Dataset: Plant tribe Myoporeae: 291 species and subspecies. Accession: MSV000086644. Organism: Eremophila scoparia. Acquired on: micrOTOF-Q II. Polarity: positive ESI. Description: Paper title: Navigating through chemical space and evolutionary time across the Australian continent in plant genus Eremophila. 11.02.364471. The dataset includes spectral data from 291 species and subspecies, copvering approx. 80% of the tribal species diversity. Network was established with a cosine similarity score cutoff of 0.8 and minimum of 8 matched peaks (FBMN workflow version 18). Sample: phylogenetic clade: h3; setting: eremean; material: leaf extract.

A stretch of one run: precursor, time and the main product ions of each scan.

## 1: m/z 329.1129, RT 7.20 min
69.033  8
77.037  6
85.029  14
91.056  9
93.070  50
121.065  99
122.069  8
149.059  61
167.070  100
168.074  9

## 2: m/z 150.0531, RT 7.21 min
77.038  100
78.046  18
81.034  14
91.054  83
93.070  13
103.054  8
105.042  8
121.066  15
131.049  27
134.037  14

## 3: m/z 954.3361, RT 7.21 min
149.059  5
167.070  63
168.073  7
271.108  6
329.123  100
330.126  23
331.119  9
469.168  5
486.205  25
487.202  12

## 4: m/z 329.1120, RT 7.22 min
69.032  8
85.029  11
91.055  10
93.069  47
121.065  82
122.070  7
149.059  56
150.063  6
167.071  100
168.074  9

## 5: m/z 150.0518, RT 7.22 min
77.038  100
78.044  16
81.033  13
91.054  91
93.070  28
95.048  12
103.052  14
105.045  11
121.063  21
131.046  23

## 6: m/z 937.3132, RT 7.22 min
149.060  26
167.070  100
168.073  10
271.092  10
311.114  5
329.123  62
330.127  9
491.172  6

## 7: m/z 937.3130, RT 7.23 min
149.059  30
167.071  100
168.075  7
271.098  9
311.111  5
329.121  66
330.127  10
491.178  5

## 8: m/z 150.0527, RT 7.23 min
65.039  11
77.038  100
78.044  14
81.033  13
91.054  66
93.069  18
103.054  14
121.066  21
131.048  21
134.036  8

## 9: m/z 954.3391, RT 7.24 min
167.071  57
168.075  8
271.094  11
329.122  100
330.123  13
486.197  33
487.210  7

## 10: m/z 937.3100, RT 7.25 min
149.059  18
167.070  100
168.073  8
271.093  12
311.115  5
329.122  74
330.128  10
331.126  4
491.186  5

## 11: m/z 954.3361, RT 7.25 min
167.071  46
168.074  4
271.097  8
329.123  100
330.124  19
486.202  24
487.194  4

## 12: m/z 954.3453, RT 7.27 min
167.072  40
168.074  4
271.093  8
329.124  100
330.122  17
486.199  25
487.187  8

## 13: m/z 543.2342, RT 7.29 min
119.086  17
133.100  12
135.079  13
161.091  10
177.051  10
217.160  100
218.168  19
235.169  18
277.179  61
295.181  10

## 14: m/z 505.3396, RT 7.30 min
135.080  6
175.148  5
199.151  4
217.158  66
218.164  9
235.169  100
236.173  19
253.180  14

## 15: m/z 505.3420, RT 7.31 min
135.079  6
217.160  65
218.161  10
235.170  100
236.173  16
253.181  12

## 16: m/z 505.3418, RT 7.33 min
135.078  6
175.146  4
217.158  66
218.161  10
235.169  100
236.173  13
253.179  12

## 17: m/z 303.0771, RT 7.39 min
77.038  14
79.052  5
81.068  5
105.034  100
106.041  6
107.048  9
135.046  11
150.033  5
163.040  61
164.042  9

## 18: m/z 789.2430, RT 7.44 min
85.027  7
105.036  6
129.055  7
177.054  100
178.056  15
287.093  8
323.109  6
339.111  19
340.113  6
789.246  7

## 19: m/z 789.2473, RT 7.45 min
85.029  4
105.035  6
129.055  5
177.054  100
178.058  11
287.086  13
339.108  16

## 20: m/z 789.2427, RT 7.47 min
85.029  4
105.034  8
177.055  100
178.057  12
287.093  15
339.107  19
789.254  6

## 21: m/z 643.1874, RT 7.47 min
105.036  12
119.049  5
145.029  4
177.055  100
178.060  15
287.088  5
321.099  6
339.114  15
340.116  5

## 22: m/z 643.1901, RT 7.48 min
105.033  14
165.054  5
177.055  100
178.060  10
287.092  7
321.096  5
339.099  11
340.101  5

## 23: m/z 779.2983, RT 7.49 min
105.033  26
129.056  19
147.065  12
149.097  91
165.056  18
167.105  53
287.090  83
311.149  100
312.151  13
329.157  42

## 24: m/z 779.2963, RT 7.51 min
85.028  19
105.033  37
147.063  21
149.096  70
167.106  65
287.092  82
293.135  20
311.148  100
312.148  20
329.162  33

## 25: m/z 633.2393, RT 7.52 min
81.072  21
105.034  47
149.095  100
165.057  14
167.107  60
287.091  41
293.133  19
311.148  35
329.161  24
633.247  20

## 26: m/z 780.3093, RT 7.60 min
105.034  40
129.055  17
149.097  88
167.108  45
287.092  94
288.096  24
311.149  100
312.153  17
329.161  26
780.314  22

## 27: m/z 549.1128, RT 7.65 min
85.077  4
143.073  4
149.111  5
177.073  5
301.072  100
302.067  17
303.080  4
549.119  10

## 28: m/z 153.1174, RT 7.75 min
67.054  45
69.069  13
79.054  13
81.068  18
91.053  12
105.109  5
107.085  18
109.101  100
110.102  7

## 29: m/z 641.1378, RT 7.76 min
145.029  5
177.056  100
178.059  11
303.051  20
321.096  14
339.115  9

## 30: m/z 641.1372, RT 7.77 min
177.055  100
178.059  6
303.048  13
321.096  8
339.106  12

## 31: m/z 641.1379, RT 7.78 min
177.055  100
178.055  9
303.046  16
321.095  5
339.107  11

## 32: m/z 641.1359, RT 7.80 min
177.054  100
178.057  12
303.049  14
321.093  8
339.106  8

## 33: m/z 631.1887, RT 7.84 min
81.070  52
121.099  16
147.044  33
149.096  95
167.107  100
168.109  15
293.139  20
303.050  100
311.148  33
329.157  41

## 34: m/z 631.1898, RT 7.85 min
81.070  31
147.043  14
149.096  100
167.107  67
168.112  10
293.139  22
303.047  81
304.051  20
311.148  26
329.158  33

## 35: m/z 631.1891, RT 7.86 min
81.070  26
121.101  12
149.096  100
150.100  12
167.106  74
293.139  20
303.050  84
304.055  12
311.149  24
329.160  27

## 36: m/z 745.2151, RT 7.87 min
177.055  100
178.058  7
193.084  8
195.062  11
209.106  7
237.075  4
271.094  4
339.108  12

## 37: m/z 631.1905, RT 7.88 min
81.070  34
149.097  100
150.101  12
167.107  66
168.114  9
293.136  19
303.050  85
304.052  17
311.151  26
329.161  30

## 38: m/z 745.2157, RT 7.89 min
127.038  5
177.054  100
178.061  11
178.101  6
191.067  10
195.065  15
311.152  6
339.112  12
340.118  8
389.115  6

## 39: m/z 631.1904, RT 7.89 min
81.069  31
121.101  11
149.096  100
150.100  10
167.106  72
293.138  20
303.050  87
304.052  13
311.146  29
329.158  31

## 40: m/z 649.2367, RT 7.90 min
81.069  27
149.096  96
163.037  36
167.107  100
181.049  35
293.133  18
303.087  18
311.147  62
312.149  15
329.161  57

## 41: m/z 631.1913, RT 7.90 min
81.069  30
121.102  9
149.096  100
150.100  11
167.107  70
293.138  18
303.051  69
304.055  11
311.150  29
329.163  19

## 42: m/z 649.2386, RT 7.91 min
81.069  25
149.096  96
163.039  32
167.107  100
181.049  36
293.139  18
303.091  18
311.147  57
329.159  62
330.159  14

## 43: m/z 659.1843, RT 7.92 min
177.055  100
178.059  13
181.046  7
321.092  5
339.106  14

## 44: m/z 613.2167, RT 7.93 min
105.034  8
121.097  6
135.051  5
145.052  6
149.096  100
150.101  9
167.106  12
293.137  17
311.155  27
312.162  6

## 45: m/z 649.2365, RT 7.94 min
81.070  24
149.096  100
163.040  30
167.107  98
181.050  37
293.139  16
303.087  19
311.148  68
312.150  11
329.159  59

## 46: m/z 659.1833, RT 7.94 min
163.037  7
177.055  100
178.057  10
181.047  13
321.096  7
339.106  16

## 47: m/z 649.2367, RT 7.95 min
81.070  26
149.097  100
163.039  26
167.107  98
181.050  36
293.140  17
303.086  19
311.149  72
329.160  61
330.164  12

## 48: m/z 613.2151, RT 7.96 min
105.036  7
145.054  7
149.096  100
150.099  10
151.106  5
163.038  12
167.108  18
293.137  11
294.148  5
311.155  24

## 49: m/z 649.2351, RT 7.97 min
81.070  23
149.096  92
150.099  11
163.040  24
167.106  100
181.050  37
293.138  17
303.087  20
311.148  66
329.159  64

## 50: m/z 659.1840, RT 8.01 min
163.039  5
177.055  100
178.057  10
181.051  8
321.100  4
339.111  13

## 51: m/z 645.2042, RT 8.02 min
149.095  28
163.044  9
167.105  15
181.046  7
311.151  10
317.068  100
318.071  33
329.153  10
627.199  14
628.217  9

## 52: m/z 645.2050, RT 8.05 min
149.096  7
167.107  10
177.062  4
317.064  100
318.067  17
627.220  9

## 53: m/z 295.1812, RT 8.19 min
93.070  21
107.086  23
119.085  36
133.102  51
135.079  61
157.102  34
161.098  100
175.150  28
177.127  40
217.158  32

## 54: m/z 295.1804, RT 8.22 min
83.049  22
93.070  17
107.085  23
119.085  49
133.101  54
135.081  82
161.097  100
175.113  20
175.145  17
177.127  49

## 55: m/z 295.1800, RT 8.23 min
83.048  14
107.085  16
119.086  35
121.065  16
133.102  43
135.081  65
147.080  15
161.096  100
175.110  19
177.127  36

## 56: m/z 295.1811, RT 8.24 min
107.086  16
119.086  35
121.065  20
133.101  35
135.080  79
147.081  16
161.097  100
175.112  20
175.146  17
177.127  38

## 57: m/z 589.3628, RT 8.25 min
133.101  9
135.080  16
161.097  14
177.127  16
217.158  100
218.160  16
235.168  16
277.180  35
295.190  50
296.191  11

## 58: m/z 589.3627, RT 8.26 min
135.081  14
161.095  12
177.128  11
217.159  100
218.161  13
235.168  14
277.180  28
278.183  6
295.189  43
296.194  7

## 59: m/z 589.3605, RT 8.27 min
135.081  16
161.096  11
177.129  11
217.159  100
218.162  17
235.169  20
277.179  38
278.185  8
295.191  44
296.195  8

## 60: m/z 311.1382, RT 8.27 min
69.035  23
79.053  38
91.057  13
93.070  100
97.025  13
111.042  12
121.098  39
149.097  90
150.099  15
167.103  17
